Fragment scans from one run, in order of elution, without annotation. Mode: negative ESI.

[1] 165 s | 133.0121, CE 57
70.9080 [92] | 80.9656 [100]

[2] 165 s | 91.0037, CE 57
61.0375 [100] | 68.1375 [97] | 69.0613 [98]

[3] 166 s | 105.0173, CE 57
50.7684 [8] | 58.8576 [9] | 59.9964 [100] | 69.8024 [8] | 83.9212 [8] | 85.4392 [8] | 86.3452 [8] | 87.8985 [8]

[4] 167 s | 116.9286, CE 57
73.0295 [75] | 99.0090 [8] | 99.9259 [84] | 100.9259 [4] | 116.9286 [100]

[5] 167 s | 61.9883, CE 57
61.9883 [100]

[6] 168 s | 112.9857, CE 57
68.9958 [100] | 112.9855 [4]

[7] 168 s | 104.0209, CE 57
60.1178 [66] | 74.0249 [100] | 91.8261 [68]

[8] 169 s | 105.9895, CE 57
59.9964 [100] | 84.8169 [4] | 105.9894 [8]

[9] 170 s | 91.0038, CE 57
59.2317 [89] | 75.2937 [100]

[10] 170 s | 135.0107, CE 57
66.0481 [100] | 67.8816 [92] | 107.9113 [98]

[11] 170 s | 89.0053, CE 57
54.0798 [100]

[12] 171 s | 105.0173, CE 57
54.1596 [9] | 54.8543 [10] | 59.9965 [100] | 63.1618 [10] | 79.7229 [9] | 86.4383 [9]

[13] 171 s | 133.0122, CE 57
59.1482 [49] | 80.6914 [54] | 80.9651 [100] | 98.7744 [59] | 114.3708 [46] | 120.8462 [48]

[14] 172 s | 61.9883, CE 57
61.9883 [100]

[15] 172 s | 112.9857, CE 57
68.9958 [100]

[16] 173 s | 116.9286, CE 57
73.0295 [54] | 99.0088 [5] | 99.9258 [77] | 100.9260 [4] | 116.9285 [100]

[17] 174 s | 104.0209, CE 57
74.0251 [100] | 98.9331 [84]

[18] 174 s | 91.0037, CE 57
53.7397 [100]

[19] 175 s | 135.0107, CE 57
100.9957 [100] | 120.9288 [90]

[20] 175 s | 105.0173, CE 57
59.9964 [100] | 67.1319 [7] | 83.9757 [8]

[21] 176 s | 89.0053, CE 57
51.9067 [91] | 66.0107 [100] | 71.0136 [91] | 83.9807 [80]

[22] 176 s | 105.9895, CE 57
59.9964 [100] | 105.9893 [13]

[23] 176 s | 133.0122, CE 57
55.3239 [86] | 63.1116 [87] | 82.3400 [89] | 96.4903 [96] | 101.2128 [85] | 104.9063 [100]

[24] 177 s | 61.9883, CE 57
61.9883 [100]

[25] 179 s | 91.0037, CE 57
51.5429 [85] | 56.8556 [100] | 62.5020 [95] | 63.9624 [88] | 75.6343 [92]

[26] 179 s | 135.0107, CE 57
53.5731 [75] | 56.0823 [100] | 68.9288 [77] | 104.7933 [79]

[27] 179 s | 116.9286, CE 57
73.0295 [58] | 99.0088 [7] | 99.9258 [79] | 100.9261 [4] | 116.9286 [100]

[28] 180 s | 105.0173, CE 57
51.7098 [9] | 53.6030 [9] | 54.7731 [9] | 59.9965 [100] | 69.5219 [9]

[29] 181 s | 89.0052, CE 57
50.1701 [100] | 54.3924 [100] | 65.0707 [95]

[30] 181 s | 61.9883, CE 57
61.9883 [100]

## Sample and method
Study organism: Eggerthella lenta
Acquired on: Thermo Q Exactive HF hybrid Orbitrap
Run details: material: Bacterial culture supernatant; chromatography: HILIC; ACQUITY UPLC BEH Amide (150 x 2.1mm,1.7um); time: 44; sample: R_c_TP3i_1; strain: c; time point: TP3
Dataset: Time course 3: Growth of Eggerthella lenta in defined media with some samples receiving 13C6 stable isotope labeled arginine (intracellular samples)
